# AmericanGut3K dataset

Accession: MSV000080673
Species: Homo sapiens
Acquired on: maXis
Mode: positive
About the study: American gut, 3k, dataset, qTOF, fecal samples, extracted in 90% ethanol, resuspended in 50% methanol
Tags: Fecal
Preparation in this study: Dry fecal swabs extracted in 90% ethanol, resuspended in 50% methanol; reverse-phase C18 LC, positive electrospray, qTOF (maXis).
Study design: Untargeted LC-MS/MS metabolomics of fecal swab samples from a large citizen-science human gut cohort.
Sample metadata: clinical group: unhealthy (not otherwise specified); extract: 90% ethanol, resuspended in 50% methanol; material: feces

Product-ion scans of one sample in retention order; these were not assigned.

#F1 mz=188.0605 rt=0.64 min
top [>50%] at m/z 84.9593, 181.9536, 118.9398, 159.9662, 163.9428.
high [20-50%] at m/z 162.0043, 115.9388, 177.0127, 136.9549, 145.9571.

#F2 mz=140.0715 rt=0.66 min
top [>50%] at m/z 140.0694.
high [20-50%] at m/z 116.9669.
mid [5-20%] at m/z 117.9675, 112.0863, 113.9639, 126.9645.
low [<5%] at m/z 111.9663.

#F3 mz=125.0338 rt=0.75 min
top [>50%] at m/z 84.9598.
mid [5-20%] at m/z 125.0373, 102.9718.

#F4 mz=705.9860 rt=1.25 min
top [>50%] at m/z 644.0127.
high [20-50%] at m/z 705.9942.
mid [5-20%] at m/z 645.0186, 622.0388, 293.9206, 432.0113, 520.0108, 302.9320, 270.9404, 610.8398.

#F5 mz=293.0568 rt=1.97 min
top [>50%] at m/z 265.0585.
high [20-50%] at m/z 247.0516, 207.0527.
mid [5-20%] at m/z 115.0082, 212.0312, 221.0729, 189.0496, 177.0455, 239.0795, 248.0309.

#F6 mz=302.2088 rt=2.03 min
top [>50%] at m/z 302.2052.
mid [5-20%] at m/z 185.1303, 200.0964, 168.1030.
low [<5%] at m/z 238.9906, 86.0983, 182.0895, 179.0166, 231.9505, 207.0644.

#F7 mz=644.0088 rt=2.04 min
top [>50%] at m/z 644.0109.
mid [5-20%] at m/z 542.9667, 641.1105, 495.0944, 468.0792, 481.0616, 165.9469, 254.9251, 506.1375, 247.0214.

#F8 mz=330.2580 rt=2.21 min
top [>50%] at m/z 330.2591, 227.1384.
high [20-50%] at m/z 185.1298, 145.1346, 128.1070.
mid [5-20%] at m/z 86.0976, 168.1029, 228.1386, 186.1303.
low [<5%] at m/z 100.0378.

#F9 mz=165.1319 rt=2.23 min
top [>50%] at m/z 144.1264.
high [20-50%] at m/z 86.0966.
mid [5-20%] at m/z 103.1252, 145.1303.
low [<5%] at m/z 126.0458, 143.9548.

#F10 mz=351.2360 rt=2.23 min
top [>50%] at m/z 351.2384.
mid [5-20%] at m/z 150.0547, 320.9276, 279.9865, 333.2304, 316.0245, 193.0513, 214.0368, 181.0361, 203.0237.

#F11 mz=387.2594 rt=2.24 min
top [>50%] at m/z 387.2593.
high [20-50%] at m/z 168.1013, 285.1409, 186.1152.
mid [5-20%] at m/z 185.1295, 161.0341, 377.4209, 195.0581, 203.1114, 305.1589.

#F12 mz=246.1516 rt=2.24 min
top [>50%] at m/z 227.1395.
high [20-50%] at m/z 128.1078, 185.1280.
mid [5-20%] at m/z 145.1319, 228.1418, 87.0998, 203.1472, 227.2503, 169.1059.
low [<5%] at m/z 187.1205.
